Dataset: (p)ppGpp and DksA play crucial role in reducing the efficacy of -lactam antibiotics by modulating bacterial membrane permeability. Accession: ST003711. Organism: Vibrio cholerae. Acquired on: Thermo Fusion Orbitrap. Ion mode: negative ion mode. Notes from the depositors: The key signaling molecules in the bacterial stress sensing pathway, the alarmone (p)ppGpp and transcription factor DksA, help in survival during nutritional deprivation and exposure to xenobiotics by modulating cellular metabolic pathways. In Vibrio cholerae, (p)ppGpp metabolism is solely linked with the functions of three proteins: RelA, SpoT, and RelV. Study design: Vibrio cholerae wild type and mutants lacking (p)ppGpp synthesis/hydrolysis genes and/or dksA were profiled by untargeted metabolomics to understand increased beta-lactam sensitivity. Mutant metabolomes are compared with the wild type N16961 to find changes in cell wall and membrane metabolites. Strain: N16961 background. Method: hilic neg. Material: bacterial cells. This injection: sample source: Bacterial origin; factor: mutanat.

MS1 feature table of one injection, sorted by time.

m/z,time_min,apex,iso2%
171.1026,18.01,3.4e4,-
360.8227,18.01,9.4e3,-
157.0869,18.04,3.3e4,-
524.7716,18.04,5.0e3,-
75.0086,18.10,4.8e4,-
115.0399,18.10,3.8e4,-
98.0246,18.10,3.0e4,-
117.0192,18.10,2.1e4,-
312.9269,18.13,6.6e3,-
85.0041,18.13,5.8e3,-
150.9479,18.13,4.9e3,-
230.9235,18.16,7.1e3,-
98.9667,18.19,5.2e4,-
103.0399,18.19,7.0e3,-
362.9380,18.24,8.5e3,-
134.0470,18.27,3.8e4,-
220.1469,18.30,2.5e4,-
184.9943,18.30,5.7e3,-
532.8423,18.30,4.9e3,-
435.2698,18.30,4.9e3,-
129.0555,18.33,3.5e4,-
180.0877,18.33,7.0e3,-
157.0512,18.36,5.2e3,-
272.8381,18.36,4.8e3,-
115.0399,18.39,3.6e4,-
264.9609,18.39,1.5e4,-
352.8676,18.42,5.3e3,-
148.0614,18.51,8.1e3,-
173.9574,18.51,4.8e3,-
128.9594,18.54,5.5e3,-
272.9135,18.54,5.1e3,-
134.0471,18.57,3.6e4,-
588.8347,18.57,9.0e3,-
360.9324,18.57,5.2e3,-
96.9599,18.57,5.1e3,-
306.8535,18.66,5.0e3,-
129.0556,18.68,3.7e4,-
228.0045,18.68,1.2e4,-
223.0824,18.68,6.7e3,-
460.7973,18.68,5.4e3,-
98.9667,18.71,5.0e4,-
75.0086,18.71,4.7e4,-
127.0011,18.71,3.7e4,-
129.0192,18.71,6.7e3,-
87.0198,18.71,6.3e3,-
220.9710,18.74,2.9e4,-
310.9345,18.74,2.5e4,-
124.0402,18.74,1.4e4,-
312.9327,18.74,6.9e3,-
120.9276,18.74,5.1e3,-
116.9723,18.77,6.0e4,-
116.0351,18.77,1.7e4,-
304.8562,18.83,5.5e3,-
135.0310,18.86,5.4e3,-
410.9101,18.86,5.2e3,-
127.0011,18.92,3.4e4,-
183.1026,18.92,5.5e3,-
115.0399,18.95,4.5e4,-
157.0869,18.95,3.4e4,-
336.9712,18.98,6.7e3,-
101.0242,19.00,5.0e4,-
115.0399,19.03,3.9e4,-
143.0712,19.03,3.6e4,-
110.0246,19.03,8.3e3,-
270.2158,19.03,5.2e3,-
346.9284,19.03,5.2e3,-
328.9007,19.06,9.1e3,-
171.0662,19.06,7.5e3,-
116.9723,19.09,5.3e4,-
384.8672,19.09,1.5e4,-
648.7907,19.09,6.6e3,-
123.0086,19.09,6.2e3,-
155.0712,19.09,5.5e3,-
542.9185,19.12,4.9e3,-
128.0352,19.15,1.6e4,-
180.8400,19.15,6.7e3,-
185.1183,19.21,1.6e4,-
558.8924,19.21,5.1e3,-
156.0050,19.21,4.9e3,-
85.0293,19.21,4.8e3,-
115.0399,19.24,3.9e4,-
88.0038,19.24,7.5e3,-
145.0504,19.24,7.4e3,-
143.9784,19.24,5.2e3,-
426.7940,19.24,5.2e3,-
101.0242,19.27,5.0e4,-
87.0086,19.27,1.5e4,-
159.1025,19.27,9.0e3,-
112.9991,19.27,6.5e3,-
173.1183,19.27,6.3e3,-
98.0246,19.30,2.8e4,-
167.8775,19.30,2.1e4,-
564.7900,19.30,8.7e3,-
330.8982,19.30,5.4e3,-
225.1861,19.30,5.1e3,-
112.0515,19.33,5.6e3,-
624.7462,19.33,5.2e3,-
111.0086,19.33,5.0e3,-
180.8400,19.36,1.3e4,-
141.0556,19.36,5.6e3,-
